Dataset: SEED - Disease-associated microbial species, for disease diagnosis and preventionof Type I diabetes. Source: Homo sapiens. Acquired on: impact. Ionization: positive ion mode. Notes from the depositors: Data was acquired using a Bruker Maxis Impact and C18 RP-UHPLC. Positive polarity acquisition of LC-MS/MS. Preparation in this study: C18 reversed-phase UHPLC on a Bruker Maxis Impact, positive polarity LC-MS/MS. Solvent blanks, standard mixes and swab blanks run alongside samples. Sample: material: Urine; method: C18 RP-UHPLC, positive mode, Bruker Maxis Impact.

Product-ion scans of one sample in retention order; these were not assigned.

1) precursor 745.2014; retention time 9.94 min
 mass/charge            I
     745.199         1000
     725.852          227
     725.523          153
     741.596          122
     262.260          112
     726.189          112
     742.608           87
     226.960           52
     726.527           46
     743.530           45
     742.524           42
     743.036           41
     743.507           37
     606.553           31
     158.971           30
     467.321           28
     742.016           26
     544.522           25

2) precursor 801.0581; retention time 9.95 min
 mass/charge            I
     801.061         1000
     797.560           43
     799.534           35
     797.800           35
     337.111           34
     798.059           32
     798.568           32
     158.971           30
     797.644           29
     798.345           25
     447.306           25
     186.131           24
     563.393           24
     226.959           24
     467.327           23
     525.369           22
     496.343           21
     175.139           19

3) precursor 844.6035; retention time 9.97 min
 mass/charge            I
     844.606         1000
     841.941           25
     841.603           24
     842.271           15
     842.610           14
     815.585           13
     816.089            8
     679.478            7
     117.094            7
     447.305            7
     563.387            6
     389.264            6
     621.434            6
     505.349            6
     175.138            5
     842.943            5

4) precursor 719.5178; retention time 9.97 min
 mass/charge            I
     719.511         1000
     226.956          106
     538.538           49
     409.273           47
     398.885           47
     717.507           44
     466.874           42
     467.321           39
     490.833           38
     703.491           37
     554.894           36
     716.093           35
     438.293           33
     429.291           31
     348.908           28
     164.926           26
     242.930           24

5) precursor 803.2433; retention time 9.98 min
 mass/charge            I
     803.244         1000
     800.560          742
     801.059          667
     801.562          418
     226.958           70
     800.980           52
     800.398           26
     801.439           26
     801.681           25
     772.038           23
     115.077           23
     563.389           22
     799.585           20
     157.126           20
     800.045           20
     158.969           20
     679.481           20
     799.654           20

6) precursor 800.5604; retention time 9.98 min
 mass/charge            I
     800.558         1000
     226.957          138
     797.554           95
     798.061           93
     797.632           89
     797.807           85
     798.325           76
     447.315           65
     796.559           64
     783.795           61
     798.562           58
     797.691           55
     745.527           54
     737.519           52
     525.364           51
     732.665           50
     799.012           44
     320.871           41

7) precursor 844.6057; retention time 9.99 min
 mass/charge            I
     844.605         1000
     841.941           12
     842.274           11
     505.347            9
     447.306            8
     842.610            8
     841.606            7
     389.264            6
     186.130            5
     621.434            5
     563.394            5

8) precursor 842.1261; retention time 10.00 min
 mass/charge            I
     621.433         1000
     563.389          960
     226.957          941
     505.349          878
     117.094          790
     447.306          757
     389.264          711
     186.129          659
     679.478          635
     737.520          605
     157.127          506
     839.591          498
     430.925          468
     175.138          455
     215.153          415
     362.937          395
     795.560          382
     622.439          366

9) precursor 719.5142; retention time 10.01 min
 mass/charge            I
     719.512         1000
     226.960          102
     717.521           82
     716.294           81
     164.925           56
     702.743           52
     466.875           45
     416.895           43
     284.303           40
     538.531           39
     716.505           39
     490.816           38
      99.083           38
     158.967           35
     447.297           34
     496.346           31
     717.626           31
     330.891           30

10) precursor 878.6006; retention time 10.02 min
 mass/charge            I
     844.605         1000
     845.106          970
     845.608          611
     846.108          224
     846.611           70

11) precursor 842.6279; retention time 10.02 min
 mass/charge            I
     447.303         1000
     563.392          939
     505.347          935
     679.477          916
     621.438          881
     389.261          740
     117.095          725
     737.520          673
     175.138          612
     795.560          533
     186.130          479
     226.959          399
     157.108          374
     233.182          335
     331.218          315
     738.529          308
     796.565          283
     622.432          283

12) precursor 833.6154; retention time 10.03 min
 mass/charge            I
     830.081         1000
     830.586          535
     829.579          321
     447.301          309
     621.434          286
     505.349          283
     117.094          267
     831.082          267
     226.959          262
     679.480          253
     764.589          236
     175.137          225
     563.387          225
     737.514          207
     389.260          194
     765.592          163
     157.125          158
     795.567          143

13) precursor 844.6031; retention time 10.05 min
 mass/charge            I
     844.604         1000
     447.305            7
     621.435            6
     505.346            6
     563.389            6
     679.477            5

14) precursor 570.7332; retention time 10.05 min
 mass/charge            I
     570.734         1000
     571.068          984
     570.394           19
     570.061           18
     570.952            9
     570.556            6
     570.349            6
     570.846            6
     571.164            6

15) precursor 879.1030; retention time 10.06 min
 mass/charge            I
     844.604         1000
     845.105          820
     845.608          444
     846.110          166
     846.611           63

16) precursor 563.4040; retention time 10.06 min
 mass/charge            I
     226.957         1000
     158.969          549
     447.302          278
     561.405          247
     389.264          240
      90.978          209
     409.274          207
     561.053          146
     371.250          139
     438.295          122
     313.206          110
     505.352          107
     380.259          106
     331.215          104
     117.095          102
     264.277           94
     438.806           92
     175.136           84

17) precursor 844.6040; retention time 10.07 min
 mass/charge            I
     844.604         1000
     447.305            6
     621.432            6
     505.347            6
     563.389            6
     841.938            6
     679.478            5

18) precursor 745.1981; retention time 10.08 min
 mass/charge            I
     745.200         1000
     262.260           36
     742.521           23
     725.521           22
     226.957           21
     743.540           21
     726.194           19
     438.300           19
     447.309           18
     467.320           17
     725.854           17
     496.341           16
     737.521           15
     409.280           13
     250.260           12
     270.983           11
     414.310           11
     525.867           11

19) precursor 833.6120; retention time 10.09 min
 mass/charge            I
     830.083         1000
     830.582          636
     831.086          239
     829.576          226
     831.586          110
     226.957           94
     621.433           88
     447.306           84
     563.385           83
     679.479           83
     389.260           82
     505.348           79
     175.137           77
     117.094           76
     737.516           65
     795.571           65
     157.128           45
     764.589           42

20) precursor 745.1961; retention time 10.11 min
 mass/charge            I
     745.199         1000
     725.516           37
     226.959           23
     467.320           17
     525.370           17
     743.583           16
     679.479           16
     742.540           16
     380.251           15
     409.276           15
     743.530           14
     725.854           14
     265.967           13
     438.298           13
     741.599           12
     583.411           12
     496.343           11
     525.863           11

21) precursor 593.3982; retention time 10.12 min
 mass/charge            I
     590.416         1000
     590.078          749
     590.750          611
     570.732          455
     571.069          411
     142.942          241
     571.399          203
     591.083          195
     591.416          128
     571.734          106
     252.881           63
     591.473           56
     590.536           51
     226.957           44
     204.106           41
     390.866           39
     337.116           36
     511.298           32

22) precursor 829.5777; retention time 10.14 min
 mass/charge            I
     829.581         1000
     803.243          111
     803.578           64
     226.955           55
     803.917           43
     447.301           41
     389.262           39
     420.897           37
     505.350           36
     621.431           36
     737.522           33
     827.600           32
      87.045           30
     802.885           28
     352.907           26
     679.484           23
     795.562           23
     175.138           22

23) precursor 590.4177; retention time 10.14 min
 mass/charge            I
     590.418         1000
     587.560          154
     588.568           84
     142.942           83
     570.736           69
     588.417           51
     571.067           46
     571.400           43
     158.970           32
     252.880           29
     587.485           19
     216.931           17
     331.218           16
     388.864           15
     320.873           15

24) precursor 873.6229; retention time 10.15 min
 mass/charge            I
     873.625         1000
     844.604          207
     845.105          179
     845.601           44
     871.597           31
     226.957           29
     593.288           13
     846.102           12
     505.346           12
     117.095            8
     592.279            8
     563.390            8
     679.476            8
     265.966            7
     447.301            7
     362.935            7
     621.429            7
     737.502            7

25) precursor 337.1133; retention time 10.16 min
 mass/charge            I
     337.114         1000
     335.193          134
     267.166           23

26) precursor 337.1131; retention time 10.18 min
 mass/charge            I
     337.114         1000
     335.191          133
     135.007           30

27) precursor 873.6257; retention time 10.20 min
 mass/charge            I
     873.625         1000
     447.306            9
     563.391            8
     621.431            7
     679.474            7
     844.603            7
     505.349            6
     795.564            6
     117.094            6
     871.600            6
     737.517            6

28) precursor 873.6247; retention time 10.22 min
 mass/charge            I
     873.625         1000
     621.433            8
     447.303            6
     389.261            6
     679.477            6
     737.514            6
     563.389            5
     175.138            5

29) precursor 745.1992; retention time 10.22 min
 mass/charge            I
     745.199         1000
     226.957           18
     743.578           16
     467.325           14
     496.342           14
     409.280           12
     438.299           12
     742.534           12
     679.470           11
     265.970           11
     554.385           10
     438.802           10
     447.303            9
     409.778            8
     699.507            8
     525.361            8
     505.350            7
     380.259            7

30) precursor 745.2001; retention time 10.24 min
 mass/charge            I
     745.199         1000
     467.319           11
     438.300           11
     226.958           11
     389.264            9
     737.520            9
     554.388            9
     525.364            9
     496.344            9
     743.561            9
     409.278            8
     447.306            8
     265.966            7
     158.970            6
     583.417            6
     525.861            6
     742.521            6
     186.129            6
